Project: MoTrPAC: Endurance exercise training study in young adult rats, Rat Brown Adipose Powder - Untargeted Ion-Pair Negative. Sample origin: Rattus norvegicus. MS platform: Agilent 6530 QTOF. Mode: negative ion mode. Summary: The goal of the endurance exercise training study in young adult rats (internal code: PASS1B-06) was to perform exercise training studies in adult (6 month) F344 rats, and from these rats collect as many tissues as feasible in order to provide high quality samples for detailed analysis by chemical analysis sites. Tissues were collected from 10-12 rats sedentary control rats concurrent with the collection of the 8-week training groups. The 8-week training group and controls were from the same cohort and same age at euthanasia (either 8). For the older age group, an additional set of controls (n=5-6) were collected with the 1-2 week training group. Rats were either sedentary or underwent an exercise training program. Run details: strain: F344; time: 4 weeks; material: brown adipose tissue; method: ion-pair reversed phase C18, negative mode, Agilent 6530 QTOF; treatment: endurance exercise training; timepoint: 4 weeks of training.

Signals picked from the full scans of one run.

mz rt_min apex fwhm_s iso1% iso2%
498.289 13.15 2.5e3 6 - -
378.153 13.17 4.8e3 5 - -
609.032 13.17 3.8e3 30 - -
485.018 13.17 3.1e3 29 - -
811.039 13.17 2.5e3 7 - -
537.019 13.19 5.0e3 50 - -
467.016 13.19 3.1e3 54 - -
557.032 13.19 2.8e3 39 - -
799.045 13.19 2.8e3 19 - -
401.006 13.19 2.5e3 55 - -
845.057 13.19 2.3e3 16 - -
649.038 13.20 3.9e3 13 - -
423.008 13.20 2.6e3 21 - -
617.033 13.22 4.2e3 23 - -
499.020 13.22 3.5e3 65 - -
479.024 13.22 2.6e3 56 - -
843.048 13.22 2.6e3 13 - -
437.011 13.22 2.4e3 29 - -
865.045 13.22 2.4e3 18 - -
827.048 13.22 2.3e3 8 - -
589.034 13.24 3.7e3 37 - -
515.027 13.24 3.5e3 29 - -
628.035 13.24 3.0e3 37 - -
656.046 13.24 2.4e3 17 - -
674.037 13.24 2.2e3 9 - -
632.033 13.24 2.2e3 20 - -
623.031 13.25 4.5e3 33 - -
543.027 13.25 3.7e3 36 46 -
667.037 13.25 3.5e3 30 - -
483.010 13.25 3.4e3 11 - -
475.010 13.25 2.7e3 24 - -
608.040 13.25 2.3e3 15 - -
588.032 13.25 2.3e3 34 - -
613.028 13.27 4.7e3 32 - -
515.016 13.27 4.1e3 37 51 -
531.022 13.27 4.0e3 65 - -
529.025 13.27 3.6e3 46 - -
869.056 13.27 3.1e3 17 - -
891.061 13.27 2.4e3 43 - -
435.009 13.27 2.3e3 21 - -
579.026 13.29 5.4e3 47 - -
595.026 13.29 4.9e3 68 - -
551.027 13.29 4.8e3 39 - -
547.026 13.29 4.6e3 34 - -
483.014 13.29 3.6e3 21 46 -
853.054 13.29 3.1e3 42 - -
507.020 13.29 2.9e3 21 - -
612.036 13.29 2.4e3 24 - -
451.009 13.29 2.4e3 15 - -
658.043 13.29 2.3e3 25 - -
914.195 13.30 1.2e4 6 31 -
605.030 13.30 4.0e3 30 58 -
813.050 13.30 3.9e3 46 - -
789.037 13.30 3.5e3 13 - -
493.016 13.30 3.5e3 23 - -
936.177 13.30 3.4e3 6 55 -
527.014 13.30 3.3e3 29 - -
634.032 13.30 3.2e3 42 - -
841.046 13.30 3.2e3 25 - -
469.015 13.30 3.1e3 20 - -
457.009 13.30 3.0e3 12 - -
936.233 13.30 2.8e3 8 - -
855.047 13.30 2.6e3 25 - -
556.020 13.30 2.2e3 55 - -
549.020 13.32 4.7e3 44 - -
573.024 13.32 4.1e3 13 - -
601.322 13.32 4.1e3 5 - -
541.022 13.32 3.9e3 7 - -
543.018 13.32 3.5e3 28 - -
722.043 13.32 2.5e3 14 - -
638.034 13.32 2.5e3 22 - -
592.030 13.32 2.2e3 24 - -
607.029 13.34 5.0e3 55 - -
639.036 13.34 4.6e3 31 - -
621.036 13.34 4.5e3 35 - -
485.010 13.34 3.6e3 21 - -
847.059 13.34 3.3e3 37 - -
477.017 13.34 2.9e3 39 - -
582.031 13.34 2.9e3 15 - -
580.033 13.34 2.6e3 42 - -
887.057 13.34 2.3e3 23 - -
597.027 13.35 5.2e3 47 - -
559.024 13.35 4.3e3 52 - -
513.019 13.35 3.5e3 12 55 -
489.014 13.35 2.8e3 21 - -
463.006 13.35 2.7e3 24 - -
879.060 13.35 2.7e3 38 - -
857.055 13.35 2.4e3 16 - -
691.038 13.37 5.1e3 27 - -
505.013 13.37 4.7e3 40 - -
575.026 13.37 4.2e3 59 52 -
525.020 13.37 3.7e3 31 - -
535.022 13.37 3.3e3 39 - -
688.047 13.37 3.0e3 11 - -
620.037 13.37 2.8e3 22 - -
740.045 13.37 2.7e3 18 - -
656.041 13.37 2.6e3 7 - -
693.034 13.39 5.7e3 48 - -
565.021 13.39 4.8e3 41 - -
609.026 13.39 4.6e3 35 64 -
523.009 13.39 4.5e3 37 - -
641.034 13.39 4.4e3 59 63 -
603.030 13.39 4.4e3 31 - -
843.056 13.39 3.6e3 34 - -
837.048 13.39 3.2e3 26 - -
509.012 13.39 3.2e3 16 - -
539.013 13.39 3.1e3 25 - -
690.039 13.39 2.9e3 13 - -
867.053 13.39 2.7e3 20 - -
534.022 13.39 2.3e3 35 - -
885.058 13.39 2.3e3 29 - -
592.034 13.39 2.3e3 9 - -
883.053 13.39 2.3e3 31 - -
594.032 13.39 2.2e3 36 - -
569.024 13.40 6.4e3 44 - -
581.024 13.40 5.3e3 51 54 103
643.033 13.40 5.3e3 51 64 105
517.018 13.40 4.0e3 62 - -
815.051 13.40 4.0e3 48 - -
491.008 13.40 3.1e3 35 - -
654.041 13.40 2.9e3 33 - -
895.054 13.40 2.6e3 29 - -
441.005 13.40 2.6e3 33 - -
624.036 13.40 2.4e3 19 - -
587.020 13.42 7.1e3 40 - -
665.033 13.42 6.7e3 44 - -
659.032 13.42 5.3e3 57 52 -
555.015 13.42 5.2e3 37 - -
783.052 13.42 4.9e3 48 - -
809.045 13.42 4.3e3 36 - -
513.014 13.42 3.7e3 10 - -
503.016 13.42 3.5e3 23 - -
539.022 13.42 3.5e3 26 - -
545.019 13.42 3.4e3 9 - -
501.008 13.42 3.2e3 20 - -
702.044 13.42 2.9e3 25 - -
618.029 13.42 2.6e3 12 - -
877.053 13.42 2.5e3 27 - -
871.053 13.42 2.4e3 37 - -
568.021 13.42 2.2e3 18 - -
413.005 13.42 2.2e3 35 - -
711.037 13.44 5.9e3 44 - -
615.027 13.44 5.5e3 53 - -
721.038 13.44 5.4e3 50 - -
767.045 13.44 4.8e3 42 - -
535.013 13.44 4.1e3 28 44 -
855.057 13.44 3.9e3 17 - -
845.054 13.44 3.7e3 49 - -
557.016 13.44 3.6e3 16 - -
839.049 13.44 3.2e3 36 59 98
698.046 13.44 3.2e3 42 - -
863.057 13.44 2.8e3 29 - -
596.033 13.44 2.8e3 48 - -
457.004 13.44 2.8e3 23 - -
566.025 13.44 2.8e3 22 - -
467.010 13.44 2.4e3 6 - -
796.059 13.44 2.3e3 14 - -
431.007 13.44 2.2e3 26 - -
419.000 13.44 2.2e3 39 - -
854.194 13.45 1.1e4 5 35 16
1024.148 13.45 6.7e3 5 31 -
679.035 13.45 5.7e3 39 - -
547.015 13.45 5.1e3 23 - -
593.029 13.45 4.7e3 51 - -
1194.102 13.45 4.4e3 6 - -
795.044 13.45 4.4e3 37 - -
458.240 13.45 4.4e3 5 - -
803.045 13.45 4.4e3 46 - -
561.029 13.45 4.3e3 38 - -
817.051 13.45 4.3e3 49 - -
799.051 13.45 4.2e3 39 55 92
835.050 13.45 3.7e3 48 - -
831.051 13.45 3.6e3 48 58 -
837.056 13.45 3.5e3 29 - -
672.043 13.45 3.4e3 34 - -
503.007 13.45 3.3e3 23 - -
865.058 13.45 3.3e3 36 - -
511.012 13.45 3.2e3 17 - -
752.051 13.45 3.0e3 35 - -
602.030 13.45 3.0e3 16 - -
598.031 13.45 2.9e3 49 - -
445.007 13.45 2.5e3 13 - -
636.033 13.45 2.4e3 11 - -
459.003 13.45 2.3e3 13 - -
469.008 13.45 2.3e3 11 - -
939.170 13.47 8.7e3 6 32 -
633.031 13.47 5.9e3 44 - -
647.030 13.47 5.6e3 51 53 92
747.042 13.47 5.5e3 42 55 -
599.024 13.47 5.5e3 54 44 -
1109.126 13.47 5.4e3 6 35 -
661.036 13.47 5.4e3 30 58 -
892.210 13.47 5.3e3 6 - -
763.040 13.47 5.2e3 42 50 -
681.030 13.47 5.2e3 54 - -
657.034 13.47 5.2e3 53 66 -
555.353 13.47 5.0e3 5 - -
627.032 13.47 4.8e3 42 - -
653.035 13.47 4.8e3 36 - -
639.032 13.47 4.5e3 17 61 -
567.017 13.47 4.4e3 42 - -
805.048 13.47 4.3e3 48 - -
596.287 13.47 3.9e3 5 - -
551.012 13.47 3.9e3 32 - -
710.041 13.47 3.8e3 41 - -
614.028 13.47 3.5e3 35 - -
827.049 13.47 3.3e3 48 - -
471.013 13.47 3.1e3 54 - -
760.046 13.47 3.0e3 50 - -
483.009 13.47 3.0e3 19 - -
889.059 13.47 2.6e3 29 - -
584.033 13.47 2.3e3 34 - -
619.024 13.49 7.4e3 38 - -
673.036 13.49 6.2e3 40 - -
677.033 13.49 6.1e3 44 - -
605.018 13.49 5.9e3 15 50 -
611.030 13.49 5.8e3 38 - -
755.043 13.49 5.8e3 39 - -
743.040 13.49 5.7e3 39 - -
745.035 13.49 5.6e3 48 - -
613.025 13.49 5.4e3 30 - -
773.045 13.49 5.0e3 48 - -
617.017 13.49 4.9e3 25 - -
791.047 13.49 4.8e3 39 - -
821.049 13.49 3.9e3 13 55 -
533.013 13.49 3.8e3 32 - -
541.015 13.49 3.7e3 33 - -
829.056 13.49 3.7e3 37 - -
857.060 13.49 2.9e3 26 - -
695.032 13.50 6.1e3 48 53 -
757.041 13.50 6.0e3 40 - -
637.023 13.50 5.9e3 48 46 -
705.039 13.50 5.8e3 42 - -
629.031 13.50 5.8e3 40 50 96
719.035 13.50 5.4e3 49 - -
753.043 13.50 5.1e3 51 - -
771.044 13.50 5.0e3 44 - -
671.037 13.50 5.0e3 44 - -
621.027 13.50 4.9e3 15 43 -
703.038 13.50 4.8e3 51 - -
685.035 13.50 4.8e3 45 58 110
797.049 13.50 4.6e3 44 - -
617.024 13.50 4.5e3 15 - -
577.029 13.50 4.3e3 43 58 -
823.048 13.50 4.3e3 44 46 83
735.043 13.50 4.3e3 51 - -
553.022 13.50 4.0e3 62 - -
589.026 13.50 4.0e3 19 52 -
561.018 13.50 3.8e3 21 - -
869.064 13.50 3.6e3 33 - -
608.032 13.50 2.7e3 27 - -
489.009 13.50 2.5e3 17 - -
859.062 13.50 2.5e3 7 54 -
873.055 13.50 2.4e3 55 - -
594.027 13.50 2.3e3 25 - -
798.065 13.50 2.3e3 9 - -
316.921 13.52 8.5e3 67 - -
669.026 13.52 7.0e3 33 44 -
651.030 13.52 5.7e3 48 50 -
655.034 13.52 5.3e3 40 - -
699.032 13.52 4.9e3 38 - -
777.042 13.52 4.9e3 51 - -
761.041 13.52 4.9e3 49 67 -
717.038 13.52 4.9e3 49 56 -
731.034 13.52 4.8e3 38 - -
691.036 13.52 4.8e3 17 - -
495.010 13.52 3.5e3 23 - -
854.055 13.52 2.9e3 45 - -
479.012 13.52 2.7e3 29 - -
810.051 13.52 2.4e3 29 - -
820.058 13.52 2.3e3 41 - -
727.034 13.53 6.8e3 45 - -
741.040 13.53 6.1e3 53 - -
765.043 13.53 5.4e3 46 - -
707.037 13.53 5.4e3 50 - -
675.035 13.53 5.2e3 43 - -
625.032 13.53 5.1e3 43 64 89
659.038 13.53 5.0e3 9 - -
789.047 13.53 4.9e3 33 57 -
737.041 13.53 4.9e3 50 - -
667.030 13.53 4.4e3 32 66 -
785.048 13.53 4.4e3 49 74 -
781.047 13.53 4.3e3 40 - -
692.042 13.53 4.1e3 39 - -
833.054 13.53 3.8e3 49 63 -
730.045 13.53 3.7e3 46 - -
557.024 13.53 3.7e3 20 - -
722.045 13.53 3.5e3 18 - -
646.033 13.53 3.4e3 50 - -
849.059 13.53 3.3e3 37 - -
666.038 13.53 3.2e3 37 - -
674.042 13.53 2.9e3 35 - -
867.064 13.53 2.7e3 20 - -
875.059 13.53 2.5e3 36 - -
784.049 13.53 2.4e3 17 - -
464.302 13.55 9.0e3 5 31 -
527.298 13.55 8.9e3 6 37 -
683.034 13.55 7.0e3 44 46 -
601.028 13.55 6.5e3 42 - -
709.037 13.55 6.4e3 50 - -
697.038 13.55 6.3e3 45 - -
701.032 13.55 6.0e3 43 - -
733.038 13.55 5.9e3 39 - -
663.027 13.55 5.8e3 35 - -
759.042 13.55 5.5e3 25 - -
689.036 13.55 4.9e3 52 - -
779.048 13.55 4.8e3 41 - -
769.044 13.55 4.6e3 49 63 -
591.026 13.55 4.5e3 59 51 -
635.030 13.55 4.5e3 42 - -
623.019 13.55 4.4e3 30 - -
811.055 13.55 4.0e3 26 - -
577.017 13.55 4.0e3 22 - -
678.035 13.55 3.3e3 48 - -
746.043 13.55 3.3e3 45 - -
851.057 13.55 3.2e3 36 - -
754.050 13.55 3.2e3 45 - -
881.058 13.55 2.7e3 54 71 89
549.279 13.55 2.6e3 4 - -
897.065 13.55 2.5e3 16 - -
802.057 13.55 2.3e3 34 - -
775.047 13.57 5.0e3 34 - -
749.043 13.57 4.8e3 49 - -
819.051 13.57 3.9e3 41 - -
603.018 13.57 3.7e3 28 - -
632.026 13.57 3.1e3 47 - -
758.047 13.57 3.1e3 42 - -
778.047 13.57 2.8e3 21 - -
762.057 13.57 2.7e3 33 - -
732.050 13.57 2.7e3 18 - -
794.055 13.57 2.7e3 37 - -
766.059 13.57 2.6e3 6 - -
588.029 13.57 2.3e3 16 - -
416.276 13.57 2.2e3 9 - -
550.015 13.57 2.2e3 14 - -
787.047 13.58 6.1e3 36 57 78
713.032 13.58 5.9e3 36 - -
725.037 13.58 5.5e3 50 62 -
723.040 13.58 5.3e3 58 - -
573.012 13.58 4.7e3 32 - -
728.043 13.58 3.3e3 27 - -
656.036 13.58 3.0e3 30 - -
510.130 13.60 7.0e3 4 - -
715.037 13.60 6.4e3 40 55 -
532.113 13.60 5.4e3 6 - -
739.040 13.60 5.2e3 47 - -
751.040 13.60 4.9e3 45 - -
617.088 13.60 4.6e3 4 38 -
807.048 13.60 4.5e3 43 59 -
821.055 13.60 3.6e3 20 65 -
664.032 13.60 3.5e3 37 - -
525.009 13.60 2.5e3 19 - -
664.355 13.60 2.4e3 8 - -
816.062 13.60 2.3e3 34 - -
761.048 13.62 4.5e3 8 - -
694.043 13.62 3.7e3 41 - -
688.037 13.62 3.1e3 35 - -
774.052 13.62 3.1e3 38 - -
670.041 13.62 3.1e3 25 - -
736.051 13.62 2.9e3 38 - -
729.039 13.63 6.1e3 48 - -
676.041 13.63 3.7e3 28 - -
738.047 13.63 3.7e3 35 - -
708.044 13.63 3.4e3 44 - -
616.031 13.63 3.4e3 43 - -
724.037 13.63 3.1e3 17 - -
648.037 13.63 3.1e3 40 - -
642.035 13.63 3.0e3 16 - -
750.055 13.63 3.0e3 10 - -
772.053 13.63 3.0e3 43 - -
792.055 13.63 3.0e3 21 - -
704.038 13.63 2.7e3 21 - -
612.030 13.63 2.4e3 25 - -
796.053 13.63 2.3e3 25 - -
859.069 13.63 2.3e3 11 - -
445.199 13.65 7.5e3 4 - -
473.269 13.65 3.8e3 8 - -
653.021 13.65 3.8e3 20 - -
696.036 13.65 3.7e3 31 - -
585.012 13.65 3.7e3 17 - -
742.045 13.65 3.5e3 43 - -
784.061 13.65 3.0e3 34 - -
718.037 13.65 2.8e3 5 - -
812.049 13.65 2.8e3 19 - -
798.053 13.65 2.6e3 55 - -
871.062 13.65 2.6e3 14 - -
804.067 13.65 2.4e3 8 - -
911.764 13.67 9.5e3 19 - -
806.058 13.67 3.3e3 23 - -
430.291 13.67 3.1e3 5 - -
734.048 13.67 3.1e3 37 - -
706.041 13.67 3.0e3 38 - -
766.050 13.67 3.0e3 35 - -
690.044 13.67 3.0e3 36 - -
744.046 13.67 2.9e3 40 - -
475.001 13.67 2.3e3 13 - -
846.063 13.67 2.2e3 45 - -
1081.719 13.68 7.9e3 17 - -
362.158 13.68 6.8e3 5 - -
359.185 13.68 4.5e3 5 - -
